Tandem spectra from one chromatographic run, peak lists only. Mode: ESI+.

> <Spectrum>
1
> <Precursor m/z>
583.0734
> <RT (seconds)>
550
580.722 (36)
580.387 (100)
580.047 (54)
438.291 (27)
389.251 (28)
380.245 (33)
351.227 (25)
247.830 (39)
244.160 (21)
215.141 (24)
186.123 (20)
164.919 (27)
117.091 (46)
81.031 (38)

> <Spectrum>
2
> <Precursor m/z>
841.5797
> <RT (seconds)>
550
841.589 (99)
837.569 (20)
822.565 (17)
821.559 (29)
821.062 (74)
820.560 (100)
798.043 (15)
792.540 (18)
792.032 (32)
566.891 (21)
429.281 (25)
226.952 (15)
158.964 (18)
87.044 (41)

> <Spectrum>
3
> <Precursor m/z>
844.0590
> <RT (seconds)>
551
844.060 (100)
842.086 (5)
841.914 (2)
841.580 (11)
841.232 (3)
841.081 (10)
840.885 (1)
822.068 (1)
821.562 (4)
821.054 (4)
820.557 (7)
792.023 (2)
226.950 (2)
87.044 (4)

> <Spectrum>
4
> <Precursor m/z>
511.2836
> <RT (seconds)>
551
511.287 (17)
508.329 (3)
469.331 (3)
445.243 (4)
283.261 (4)
264.824 (3)
243.943 (4)
234.800 (3)
216.918 (3)
185.892 (4)
184.886 (7)
175.965 (5)
160.945 (9)
142.938 (100)

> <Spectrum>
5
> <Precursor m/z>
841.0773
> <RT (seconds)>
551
841.076 (100)
838.603 (20)
838.553 (18)
837.573 (33)
837.060 (30)
821.571 (64)
821.051 (96)
820.550 (82)
792.024 (16)
791.535 (21)
226.952 (43)
158.962 (18)
88.048 (21)
87.044 (35)

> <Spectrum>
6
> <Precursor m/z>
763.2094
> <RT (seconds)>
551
763.215 (100)
737.496 (37)
621.419 (51)
525.345 (64)
496.331 (53)
467.305 (32)
389.255 (29)
305.872 (52)
267.176 (31)
226.950 (59)
175.130 (24)
117.093 (25)
115.073 (28)
81.035 (38)

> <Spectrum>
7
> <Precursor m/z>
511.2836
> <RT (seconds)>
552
509.266 (3)
508.338 (3)
327.188 (2)
243.959 (3)
218.920 (3)
217.083 (3)
216.918 (5)
204.977 (3)
160.951 (7)
144.927 (3)
142.939 (100)
107.967 (4)
102.127 (3)
90.976 (3)

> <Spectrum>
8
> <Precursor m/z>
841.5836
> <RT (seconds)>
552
841.587 (65)
839.584 (21)
836.982 (11)
822.060 (33)
821.564 (46)
821.062 (100)
820.552 (90)
798.050 (20)
792.035 (14)
702.859 (16)
362.931 (22)
226.954 (41)
158.962 (22)
87.045 (63)

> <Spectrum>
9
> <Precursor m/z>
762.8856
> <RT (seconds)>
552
760.855 (62)
739.518 (58)
737.500 (100)
679.450 (61)
505.336 (94)
496.836 (64)
467.310 (70)
447.288 (82)
389.250 (75)
383.267 (61)
344.902 (58)
226.953 (100)
158.964 (73)
81.031 (60)

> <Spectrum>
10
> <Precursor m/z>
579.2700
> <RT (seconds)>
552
579.277 (6)
577.400 (11)
576.411 (12)
564.360 (6)
505.343 (7)
467.306 (6)
447.291 (7)
438.279 (15)
400.270 (5)
342.217 (8)
215.145 (6)
186.124 (6)
164.920 (100)
142.938 (13)

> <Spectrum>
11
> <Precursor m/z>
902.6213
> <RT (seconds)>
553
902.626 (100)
900.683 (6)
900.137 (6)
899.618 (4)
899.571 (4)
875.107 (5)
874.614 (20)
874.108 (42)
873.605 (48)
872.569 (5)
588.551 (6)
587.555 (10)
430.914 (5)
226.952 (16)

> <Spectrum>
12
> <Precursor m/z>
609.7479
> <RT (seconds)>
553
609.748 (100)
607.527 (5)
607.364 (5)
591.422 (4)
591.080 (6)
590.735 (7)
590.703 (5)
590.408 (17)
590.065 (28)
583.768 (4)
291.231 (4)
226.951 (7)
99.078 (4)
87.044 (6)

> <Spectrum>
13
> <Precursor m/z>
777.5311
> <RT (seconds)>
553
777.535 (100)
774.513 (7)
774.192 (13)
773.855 (18)
699.504 (5)
682.547 (4)
327.825 (5)
226.950 (6)
200.954 (5)
165.097 (4)
164.919 (13)
158.964 (9)
157.118 (5)
117.100 (5)

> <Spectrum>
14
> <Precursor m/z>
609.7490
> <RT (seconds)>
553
609.749 (100)
590.725 (6)
590.404 (6)
590.074 (10)
295.214 (4)
247.831 (5)
244.165 (4)
226.945 (5)
200.950 (4)
132.983 (3)
117.091 (5)
99.080 (6)
90.977 (4)
81.033 (4)

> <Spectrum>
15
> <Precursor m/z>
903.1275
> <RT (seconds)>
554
903.125 (100)
901.610 (16)
901.148 (4)
900.653 (4)
900.170 (4)
899.614 (6)
875.122 (5)
874.602 (8)
874.101 (12)
873.601 (20)
872.583 (4)
587.540 (5)
294.938 (3)
226.950 (9)

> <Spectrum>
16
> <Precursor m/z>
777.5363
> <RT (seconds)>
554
777.537 (100)
775.526 (8)
775.070 (5)
774.498 (4)
774.198 (4)
773.522 (4)
731.764 (3)
363.031 (3)
337.102 (5)
336.928 (3)
226.952 (5)
200.954 (8)
164.917 (4)
157.124 (7)

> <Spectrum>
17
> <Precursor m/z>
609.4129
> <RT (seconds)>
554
609.413 (100)
606.424 (2)
590.737 (2)
590.403 (2)
590.055 (2)
524.834 (2)
520.787 (2)
505.330 (2)
495.201 (2)
371.241 (2)
252.876 (3)
247.827 (2)
200.948 (2)
186.126 (2)

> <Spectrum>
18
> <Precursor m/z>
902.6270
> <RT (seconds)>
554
902.623 (100)
901.121 (2)
900.642 (6)
900.159 (5)
899.618 (2)
874.107 (4)
873.620 (3)
872.589 (2)
587.540 (2)
566.893 (2)
430.914 (3)
389.259 (2)
226.950 (8)
213.111 (2)

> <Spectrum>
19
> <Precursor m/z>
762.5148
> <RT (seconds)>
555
762.511 (100)
760.552 (9)
760.008 (7)
739.506 (14)
737.513 (14)
641.435 (6)
563.372 (7)
525.341 (7)
438.291 (7)
409.268 (10)
247.825 (6)
226.947 (9)
200.124 (6)
157.122 (7)

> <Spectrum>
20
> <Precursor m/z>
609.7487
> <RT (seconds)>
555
609.748 (100)
607.364 (1)
590.396 (2)
337.116 (1)
273.184 (1)
248.164 (1)
247.834 (1)
244.170 (2)
226.949 (2)
200.897 (1)
186.121 (1)
175.129 (1)
164.919 (1)
117.085 (1)

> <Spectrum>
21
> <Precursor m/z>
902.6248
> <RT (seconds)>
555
902.625 (100)
900.640 (4)
900.145 (4)
899.938 (2)
899.625 (2)
874.109 (2)
873.597 (2)
679.458 (1)
621.407 (1)
389.260 (1)
362.927 (2)
331.213 (1)
226.948 (3)
117.094 (2)

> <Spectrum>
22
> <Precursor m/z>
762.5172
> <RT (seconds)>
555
762.514 (100)
760.532 (10)
760.033 (6)
756.866 (6)
739.515 (8)
727.472 (5)
679.458 (7)
621.420 (6)
496.835 (6)
496.323 (6)
495.835 (6)
362.923 (6)
226.950 (6)
99.081 (5)

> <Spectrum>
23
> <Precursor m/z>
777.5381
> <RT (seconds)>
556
777.538 (100)
775.563 (5)
775.051 (3)
774.836 (3)
774.522 (4)
774.188 (6)
773.912 (4)
773.864 (8)
749.072 (3)
738.145 (3)
612.423 (3)
608.883 (5)
232.918 (3)
226.949 (3)

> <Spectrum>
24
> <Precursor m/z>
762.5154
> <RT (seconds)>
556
762.513 (100)
760.544 (5)
760.035 (10)
739.511 (5)
737.505 (6)
563.380 (5)
554.373 (8)
525.850 (7)
505.342 (5)
447.291 (10)
438.292 (8)
313.198 (5)
175.133 (8)
117.091 (7)

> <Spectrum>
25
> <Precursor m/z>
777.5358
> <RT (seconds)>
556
777.535 (100)
775.569 (7)
775.081 (3)
774.867 (4)
774.187 (8)
774.046 (3)
773.935 (4)
757.506 (3)
730.762 (3)
430.912 (3)
388.259 (3)
226.950 (6)
218.921 (3)
117.093 (4)

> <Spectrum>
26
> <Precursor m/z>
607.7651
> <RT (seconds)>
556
605.385 (100)
563.381 (74)
503.329 (48)
428.277 (45)
389.257 (47)
387.232 (59)
331.213 (55)
313.198 (96)
302.199 (56)
248.169 (45)
228.819 (46)
157.120 (72)
115.075 (57)
99.083 (58)

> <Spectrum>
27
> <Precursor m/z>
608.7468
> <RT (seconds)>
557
608.743 (100)
603.400 (4)
438.784 (4)
389.249 (4)
387.229 (5)
380.250 (5)
286.857 (5)
267.178 (5)
247.832 (9)
226.954 (4)
186.124 (3)
175.131 (5)
157.118 (5)
117.089 (7)

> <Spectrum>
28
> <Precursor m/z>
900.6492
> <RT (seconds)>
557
900.650 (100)
899.123 (22)
898.951 (17)
897.649 (17)
738.508 (22)
737.509 (28)
679.461 (19)
621.420 (26)
563.375 (19)
505.338 (29)
389.245 (20)
302.206 (16)
226.951 (52)
159.140 (17)

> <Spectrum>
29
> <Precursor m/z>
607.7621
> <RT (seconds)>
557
605.399 (56)
604.404 (46)
525.359 (43)
505.333 (60)
467.311 (94)
447.295 (53)
409.267 (35)
389.249 (58)
247.835 (49)
215.143 (35)
186.124 (56)
175.131 (33)
117.092 (100)
99.084 (35)

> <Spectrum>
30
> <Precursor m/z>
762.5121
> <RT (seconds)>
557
762.517 (100)
760.030 (10)
739.507 (6)
737.506 (10)
679.456 (7)
496.334 (6)
467.302 (6)
409.269 (6)
380.262 (7)
267.177 (6)
248.166 (6)
226.953 (11)
184.890 (6)
101.070 (8)

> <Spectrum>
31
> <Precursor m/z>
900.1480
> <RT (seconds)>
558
900.148 (100)
895.712 (10)
891.617 (7)
795.546 (9)
793.532 (8)
679.460 (12)
621.420 (16)
563.371 (10)
505.334 (15)
447.293 (11)
389.265 (8)
226.953 (16)
157.121 (8)
117.091 (10)

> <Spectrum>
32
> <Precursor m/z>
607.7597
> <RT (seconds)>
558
605.423 (31)
505.336 (40)
503.329 (41)
447.296 (65)
429.287 (31)
389.252 (72)
305.876 (39)
273.186 (33)
244.164 (53)
215.144 (41)
186.125 (100)
175.136 (30)
117.094 (52)
81.031 (47)

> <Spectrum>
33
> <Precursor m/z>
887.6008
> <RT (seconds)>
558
887.601 (100)
885.620 (5)
885.129 (5)
865.085 (6)
864.596 (8)
737.508 (6)
661.458 (5)
563.371 (7)
505.331 (6)
389.262 (4)
302.212 (7)
273.191 (7)
117.089 (15)
81.032 (6)

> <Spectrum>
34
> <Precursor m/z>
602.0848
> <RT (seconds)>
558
600.063 (76)
599.734 (77)
599.400 (100)
496.824 (23)
467.314 (22)
438.785 (22)
389.245 (24)
351.223 (23)
267.178 (37)
247.831 (33)
226.952 (61)
186.127 (27)
175.132 (23)
158.968 (52)

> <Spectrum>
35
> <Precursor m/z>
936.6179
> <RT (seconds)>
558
936.618 (6)
932.133 (3)
905.121 (4)
904.623 (6)
904.134 (11)
903.629 (44)
903.126 (99)
902.625 (100)
902.417 (3)
902.115 (17)
901.618 (14)
430.909 (3)
362.928 (4)
226.950 (9)

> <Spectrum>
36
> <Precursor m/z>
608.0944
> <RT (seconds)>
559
605.393 (56)
563.380 (58)
505.327 (61)
447.288 (72)
380.251 (58)
371.238 (62)
306.207 (54)
305.871 (55)
267.173 (57)
247.829 (68)
244.167 (50)
186.124 (81)
175.133 (66)
117.090 (100)

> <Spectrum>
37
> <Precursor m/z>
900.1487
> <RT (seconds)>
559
900.148 (100)
738.521 (18)
737.506 (31)
680.470 (21)
679.464 (16)
622.415 (13)
621.420 (28)
563.382 (22)
505.335 (25)
503.318 (13)
447.295 (24)
389.251 (17)
226.952 (15)
186.123 (14)

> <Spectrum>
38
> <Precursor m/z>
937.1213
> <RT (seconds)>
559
904.625 (3)
904.131 (19)
903.630 (42)
903.126 (79)
902.980 (2)
902.626 (100)
902.481 (2)
902.108 (8)
901.612 (8)
770.854 (2)
634.879 (2)
362.930 (3)
226.952 (12)
158.967 (3)

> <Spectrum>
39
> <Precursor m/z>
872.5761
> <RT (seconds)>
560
872.576 (100)
870.600 (10)
870.106 (8)
851.076 (2)
850.579 (3)
850.072 (5)
849.571 (6)
843.549 (1)
821.048 (2)
820.552 (1)
566.880 (1)
430.903 (1)
226.952 (3)
87.044 (2)

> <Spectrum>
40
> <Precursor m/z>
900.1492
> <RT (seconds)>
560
900.147 (100)
853.578 (25)
795.552 (25)
737.498 (27)
679.451 (16)
621.423 (30)
619.400 (14)
563.373 (35)
505.340 (33)
447.290 (19)
389.255 (17)
331.212 (18)
226.948 (15)
117.091 (19)

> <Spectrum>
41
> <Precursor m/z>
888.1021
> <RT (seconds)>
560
888.104 (100)
886.596 (22)
885.112 (7)
865.089 (9)
864.608 (10)
795.551 (6)
679.450 (6)
621.426 (6)
447.292 (7)
273.188 (8)
226.950 (5)
215.145 (10)
117.091 (8)
99.080 (6)

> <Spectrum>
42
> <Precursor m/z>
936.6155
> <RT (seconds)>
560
905.132 (4)
904.626 (6)
904.128 (24)
903.629 (64)
903.127 (81)
902.724 (2)
902.624 (100)
902.126 (5)
901.604 (7)
873.078 (2)
872.571 (3)
634.874 (3)
362.925 (2)
226.951 (10)

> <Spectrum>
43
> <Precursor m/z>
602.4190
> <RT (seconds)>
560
600.399 (19)
600.068 (27)
599.734 (50)
599.399 (100)
467.312 (17)
447.297 (22)
409.272 (17)
389.251 (36)
331.213 (17)
247.829 (39)
226.952 (21)
158.966 (20)
117.091 (17)
81.032 (19)

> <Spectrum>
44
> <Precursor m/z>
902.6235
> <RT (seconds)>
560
902.624 (100)
900.646 (4)
900.147 (5)
873.080 (1)
872.576 (1)
795.549 (1)
679.459 (1)
621.413 (1)
563.379 (1)
505.337 (1)
389.248 (1)

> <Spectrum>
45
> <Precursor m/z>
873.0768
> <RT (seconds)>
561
873.080 (100)
871.109 (4)
870.597 (7)
870.096 (4)
851.082 (2)
850.584 (4)
850.080 (11)
849.578 (7)
843.557 (2)
820.565 (2)
226.953 (4)
203.128 (2)
87.045 (3)
81.031 (2)

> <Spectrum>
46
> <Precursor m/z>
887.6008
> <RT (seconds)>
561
887.600 (100)
865.605 (4)
865.086 (7)
864.594 (8)
853.584 (4)
835.583 (5)
737.496 (6)
679.474 (4)
563.376 (7)
389.255 (4)
302.207 (5)
273.188 (6)
226.952 (4)
117.091 (6)

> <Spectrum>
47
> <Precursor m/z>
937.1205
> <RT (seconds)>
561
937.118 (5)
933.117 (2)
905.640 (2)
905.160 (2)
904.631 (5)
904.130 (22)
903.626 (55)
903.126 (100)
902.994 (3)
902.623 (87)
902.118 (8)
901.614 (5)
430.911 (2)
226.950 (7)

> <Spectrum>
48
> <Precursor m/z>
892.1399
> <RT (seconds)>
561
889.610 (13)
889.108 (43)
888.607 (81)
888.106 (100)
887.604 (34)
865.103 (11)
302.206 (10)
273.187 (14)
244.166 (12)
215.148 (10)
175.133 (12)
117.091 (20)
101.095 (10)
99.080 (11)

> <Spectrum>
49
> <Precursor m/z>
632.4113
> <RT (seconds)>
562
629.434 (12)
629.089 (8)
611.100 (5)
610.491 (5)
610.418 (31)
610.083 (54)
609.750 (100)
609.415 (66)
608.739 (6)
430.908 (5)
362.922 (5)
226.951 (26)
158.965 (15)
90.977 (5)

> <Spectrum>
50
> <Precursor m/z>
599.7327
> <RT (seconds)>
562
599.734 (100)
563.382 (15)
447.298 (28)
438.300 (17)
409.263 (25)
380.248 (25)
362.926 (21)
351.224 (16)
331.215 (17)
294.935 (19)
247.832 (29)
226.953 (70)
158.965 (19)
90.975 (17)

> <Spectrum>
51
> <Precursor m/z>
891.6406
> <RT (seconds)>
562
889.613 (9)
889.110 (25)
888.604 (70)
888.105 (100)
887.603 (62)
865.101 (9)
563.372 (8)
447.298 (6)
273.187 (12)
244.168 (12)
186.125 (9)
175.134 (9)
117.092 (8)
101.096 (7)

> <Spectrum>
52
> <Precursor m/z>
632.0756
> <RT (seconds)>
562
629.438 (7)
629.087 (15)
628.758 (19)
610.758 (5)
610.422 (25)
610.084 (61)
609.751 (100)
609.413 (97)
609.089 (4)
430.907 (4)
362.927 (6)
226.950 (22)
158.963 (8)
90.976 (4)

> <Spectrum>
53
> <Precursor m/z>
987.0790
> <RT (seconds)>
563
983.128 (5)
982.631 (4)
904.647 (6)
904.129 (17)
903.630 (45)
903.126 (100)
903.000 (5)
902.746 (4)
902.627 (88)
902.200 (5)
902.115 (5)
226.950 (10)
184.889 (6)
158.964 (5)

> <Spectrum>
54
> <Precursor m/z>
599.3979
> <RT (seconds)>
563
599.399 (100)
596.384 (15)
447.294 (36)
438.292 (24)
409.774 (16)
409.267 (16)
362.924 (20)
313.198 (18)
273.187 (15)
247.828 (28)
226.952 (55)
186.124 (26)
158.961 (16)
117.091 (16)

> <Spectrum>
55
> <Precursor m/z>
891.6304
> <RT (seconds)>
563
889.105 (32)
888.606 (56)
888.103 (100)
887.604 (60)
865.603 (8)
864.618 (7)
563.376 (8)
505.340 (8)
331.227 (7)
302.208 (9)
273.184 (13)
244.164 (7)
117.093 (9)
115.074 (7)

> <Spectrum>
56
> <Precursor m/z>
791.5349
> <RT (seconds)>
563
791.535 (100)
789.528 (10)
789.064 (10)
788.189 (7)
769.046 (7)
765.531 (15)
765.193 (24)
764.868 (44)
764.533 (16)
747.496 (11)
740.024 (6)
516.951 (6)
226.951 (13)
216.921 (9)

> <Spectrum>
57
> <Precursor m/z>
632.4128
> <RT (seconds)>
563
629.765 (18)
629.434 (31)
629.103 (33)
628.757 (19)
610.753 (9)
610.418 (30)
610.086 (50)
610.019 (9)
609.747 (100)
609.414 (82)
294.937 (8)
226.951 (43)
158.964 (14)
90.977 (12)

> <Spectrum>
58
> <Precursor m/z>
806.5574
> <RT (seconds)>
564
806.558 (100)
804.589 (8)
804.098 (9)
802.877 (9)
802.544 (8)
783.537 (8)
764.879 (8)
764.531 (11)
764.203 (12)
430.919 (10)
329.866 (7)
298.965 (8)
226.951 (41)
158.964 (14)

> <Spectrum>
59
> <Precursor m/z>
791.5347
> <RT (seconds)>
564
791.533 (100)
789.548 (8)
789.478 (5)
788.546 (7)
769.031 (7)
765.547 (10)
765.203 (32)
764.862 (41)
764.532 (17)
420.892 (5)
352.803 (5)
226.949 (6)
216.921 (8)
158.964 (5)

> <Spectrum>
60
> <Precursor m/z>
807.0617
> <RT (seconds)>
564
807.062 (100)
805.547 (14)
805.096 (6)
804.581 (5)
783.205 (5)
781.864 (4)
765.524 (4)
764.537 (10)
764.200 (11)
362.934 (5)
332.229 (4)
226.951 (5)
200.954 (4)
158.969 (7)

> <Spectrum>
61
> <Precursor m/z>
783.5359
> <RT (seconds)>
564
783.540 (92)
781.866 (11)
781.553 (16)
780.512 (17)
779.513 (15)
765.192 (30)
764.865 (64)
764.530 (98)
764.199 (100)
762.514 (14)
467.314 (17)
226.952 (28)
216.924 (11)
164.921 (11)

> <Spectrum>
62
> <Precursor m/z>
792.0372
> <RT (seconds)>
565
792.037 (100)
789.059 (8)
769.038 (11)
768.526 (10)
765.524 (13)
765.205 (6)
764.865 (7)
757.039 (5)
756.498 (5)
420.885 (7)
320.867 (4)
235.155 (5)
158.961 (5)
157.123 (7)

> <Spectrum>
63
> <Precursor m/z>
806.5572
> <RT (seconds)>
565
806.559 (100)
804.074 (6)
783.878 (7)
783.198 (8)
782.865 (6)
764.877 (5)
764.526 (10)
764.196 (7)
750.200 (4)
430.909 (5)
362.930 (9)
226.951 (30)
184.891 (4)
158.964 (6)

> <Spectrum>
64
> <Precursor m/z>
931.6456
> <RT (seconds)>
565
931.644 (100)
929.666 (13)
928.648 (5)
903.619 (12)
903.126 (39)
902.623 (33)
902.082 (4)
901.595 (6)
844.079 (4)
587.552 (4)
430.911 (5)
226.952 (17)
216.929 (4)
184.886 (4)

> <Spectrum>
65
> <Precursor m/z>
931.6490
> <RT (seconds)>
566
931.643 (100)
929.661 (7)
929.163 (3)
929.103 (2)
909.630 (2)
904.130 (4)
903.619 (3)
903.129 (18)
902.623 (28)
901.605 (6)
901.578 (5)
624.854 (3)
226.949 (6)
216.922 (3)

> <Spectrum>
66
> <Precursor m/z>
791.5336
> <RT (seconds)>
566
791.532 (100)
789.556 (8)
788.888 (7)
769.031 (8)
768.527 (18)
765.865 (5)
765.521 (7)
765.200 (21)
764.859 (29)
764.528 (13)
756.983 (9)
756.551 (5)
226.952 (17)
184.887 (11)

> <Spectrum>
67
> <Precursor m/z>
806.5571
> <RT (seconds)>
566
806.552 (100)
804.068 (9)
802.897 (5)
802.542 (7)
783.859 (5)
783.542 (5)
771.508 (5)
764.863 (5)
430.905 (8)
337.105 (5)
252.874 (6)
226.949 (41)
200.952 (5)
158.963 (6)

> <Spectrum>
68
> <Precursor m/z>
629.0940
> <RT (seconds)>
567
629.096 (100)
627.463 (1)
627.415 (4)
610.081 (2)
609.744 (4)
609.406 (5)
563.378 (1)
365.134 (1)
354.889 (1)
267.181 (1)
226.949 (6)
158.970 (1)
117.091 (2)
90.977 (1)

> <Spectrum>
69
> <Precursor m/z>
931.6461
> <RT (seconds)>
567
931.646 (100)
929.668 (4)
929.182 (5)
928.645 (2)
928.153 (2)
908.113 (2)
903.638 (3)
903.128 (9)
902.613 (7)
902.106 (6)
901.599 (5)
587.555 (2)
255.157 (1)
226.951 (4)

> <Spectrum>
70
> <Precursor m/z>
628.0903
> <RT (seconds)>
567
628.086 (100)
626.419 (6)
610.428 (8)
610.083 (8)
609.747 (11)
609.417 (10)
447.290 (6)
380.244 (6)
302.215 (11)
294.942 (6)
226.949 (23)
117.089 (8)
90.976 (8)
81.032 (11)

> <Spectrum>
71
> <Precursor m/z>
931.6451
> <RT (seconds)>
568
931.648 (100)
929.816 (1)
929.669 (5)
929.169 (5)
928.651 (1)
928.169 (1)
903.620 (1)
903.127 (4)
902.621 (5)
902.115 (4)
901.608 (4)
226.952 (5)
157.128 (1)
117.090 (1)

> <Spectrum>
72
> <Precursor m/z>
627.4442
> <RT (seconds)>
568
625.406 (46)
621.415 (58)
610.075 (41)
609.413 (58)
505.340 (82)
447.290 (47)
352.798 (39)
284.810 (41)
233.174 (58)
226.950 (100)
175.135 (49)
158.965 (69)
157.121 (41)
117.091 (75)

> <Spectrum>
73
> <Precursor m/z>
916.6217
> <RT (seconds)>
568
916.623 (100)
915.120 (7)
914.650 (10)
914.141 (12)
912.632 (9)
894.130 (9)
893.619 (7)
789.988 (11)
352.896 (6)
336.932 (6)
321.934 (7)
226.953 (10)
157.126 (6)
117.092 (14)

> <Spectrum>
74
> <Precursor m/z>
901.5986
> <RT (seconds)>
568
901.602 (100)
899.957 (1)
899.902 (1)
899.622 (11)
899.282 (2)
899.128 (9)
880.106 (1)
879.601 (4)
879.095 (5)
878.599 (6)
430.916 (2)
362.921 (1)
226.951 (5)
87.044 (3)

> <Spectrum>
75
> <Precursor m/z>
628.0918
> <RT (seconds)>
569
628.090 (100)
621.420 (8)
609.414 (6)
563.375 (5)
447.289 (4)
438.288 (4)
389.251 (5)
331.208 (4)
329.195 (4)
267.179 (6)
226.951 (10)
186.130 (4)
158.964 (8)
157.102 (4)

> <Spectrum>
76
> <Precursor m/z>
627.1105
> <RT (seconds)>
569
621.427 (65)
563.375 (54)
561.367 (48)
554.366 (53)
438.285 (60)
409.774 (48)
329.196 (71)
306.210 (74)
305.869 (54)
286.861 (55)
267.178 (100)
247.828 (79)
226.953 (73)
158.965 (61)

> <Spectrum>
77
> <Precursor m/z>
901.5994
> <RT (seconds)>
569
901.600 (100)
899.940 (1)
899.619 (11)
899.286 (1)
899.126 (12)
898.930 (2)
880.108 (2)
879.595 (3)
879.098 (7)
878.598 (7)
855.609 (1)
850.077 (2)
226.952 (4)
87.046 (2)

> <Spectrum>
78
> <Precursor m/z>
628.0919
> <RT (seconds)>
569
628.091 (100)
621.422 (5)
563.381 (4)
505.341 (5)
447.293 (6)
409.270 (8)
389.252 (5)
313.202 (4)
267.177 (6)
247.831 (7)
226.953 (8)
157.102 (4)
117.092 (7)
81.033 (4)

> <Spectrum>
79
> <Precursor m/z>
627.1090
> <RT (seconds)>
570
627.109 (58)
622.429 (91)
563.389 (72)
505.333 (57)
447.295 (75)
389.251 (76)
331.203 (55)
273.185 (56)
247.829 (100)
233.175 (72)
226.950 (75)
215.143 (78)
186.125 (60)
99.079 (62)

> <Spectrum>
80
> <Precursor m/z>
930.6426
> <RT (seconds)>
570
930.639 (100)
928.654 (7)
903.108 (4)
902.604 (7)
902.107 (17)
901.599 (16)
853.590 (6)
737.500 (6)
680.463 (4)
679.459 (8)
621.422 (6)
505.334 (7)
226.952 (6)
158.965 (5)

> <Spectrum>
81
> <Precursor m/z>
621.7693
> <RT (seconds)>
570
619.750 (26)
619.419 (53)
619.369 (40)
619.083 (100)
618.747 (92)
618.410 (11)
438.299 (13)
380.247 (11)
267.175 (11)
247.830 (22)
244.163 (10)
186.124 (15)
117.089 (13)
81.031 (14)

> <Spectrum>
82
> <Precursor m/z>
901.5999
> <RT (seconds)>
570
901.599 (100)
899.957 (2)
899.625 (8)
899.277 (3)
899.123 (9)
880.099 (2)
879.599 (4)
879.103 (7)
878.595 (6)
850.578 (2)
850.076 (2)
430.920 (3)
226.952 (4)
87.044 (4)

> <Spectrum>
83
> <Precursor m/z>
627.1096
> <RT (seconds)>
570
621.420 (48)
563.376 (100)
505.327 (52)
447.290 (46)
438.790 (40)
438.293 (44)
325.215 (46)
305.875 (53)
267.182 (52)
247.830 (72)
233.177 (37)
226.949 (62)
215.143 (42)
186.123 (39)

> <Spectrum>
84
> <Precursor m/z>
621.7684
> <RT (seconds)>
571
619.737 (19)
619.410 (38)
619.082 (100)
618.745 (69)
618.411 (16)
467.308 (13)
438.283 (16)
409.767 (12)
409.265 (16)
389.247 (13)
267.177 (19)
247.831 (37)
117.089 (14)
99.079 (12)

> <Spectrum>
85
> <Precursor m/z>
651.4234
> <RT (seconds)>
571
649.444 (4)
648.437 (5)
648.391 (3)
647.756 (4)
630.100 (11)
629.763 (16)
629.430 (57)
629.096 (98)
628.764 (100)
628.429 (9)
628.088 (14)
338.106 (13)
337.104 (52)
216.924 (3)

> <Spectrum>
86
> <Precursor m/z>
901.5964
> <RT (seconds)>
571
901.600 (100)
899.947 (2)
899.619 (7)
899.274 (2)
899.130 (4)
879.601 (6)
879.097 (9)
878.600 (10)
849.587 (2)
430.915 (3)
255.157 (2)
226.953 (6)
158.964 (3)
87.045 (3)

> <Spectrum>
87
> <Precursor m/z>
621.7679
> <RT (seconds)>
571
619.754 (46)
619.411 (56)
619.374 (44)
619.081 (93)
618.747 (100)
505.332 (15)
467.306 (11)
447.294 (17)
438.288 (16)
409.265 (16)
380.249 (12)
267.180 (22)
247.830 (16)
117.094 (16)

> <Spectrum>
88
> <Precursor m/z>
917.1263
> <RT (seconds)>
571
917.124 (100)
914.139 (7)
894.630 (6)
894.115 (10)
893.622 (6)
853.596 (4)
795.533 (4)
737.503 (5)
621.417 (5)
563.377 (5)
226.951 (6)
215.146 (6)
186.125 (4)
87.043 (4)

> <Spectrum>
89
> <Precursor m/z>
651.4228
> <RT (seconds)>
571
649.427 (5)
648.441 (6)
648.100 (4)
630.419 (6)
630.102 (12)
629.764 (22)
629.431 (50)
629.097 (91)
628.760 (100)
628.418 (9)
628.088 (10)
338.109 (12)
337.103 (58)
226.953 (4)

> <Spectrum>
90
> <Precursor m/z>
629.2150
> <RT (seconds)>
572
629.215 (100)
627.560 (1)
621.539 (1)
563.483 (1)
505.430 (1)
447.378 (1)
389.324 (1)
325.284 (1)
247.878 (1)
226.995 (1)
215.184 (1)
186.159 (1)

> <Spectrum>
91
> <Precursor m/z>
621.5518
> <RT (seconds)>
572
619.870 (28)
619.533 (78)
619.196 (100)
618.864 (88)
496.424 (13)
447.377 (26)
438.371 (20)
409.342 (18)
389.321 (23)
380.315 (15)
247.877 (30)
228.865 (13)
99.099 (13)
81.047 (14)

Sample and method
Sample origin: Homo sapiens
Acquired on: maXis
Material: feces
Dataset: Danone fermentation study
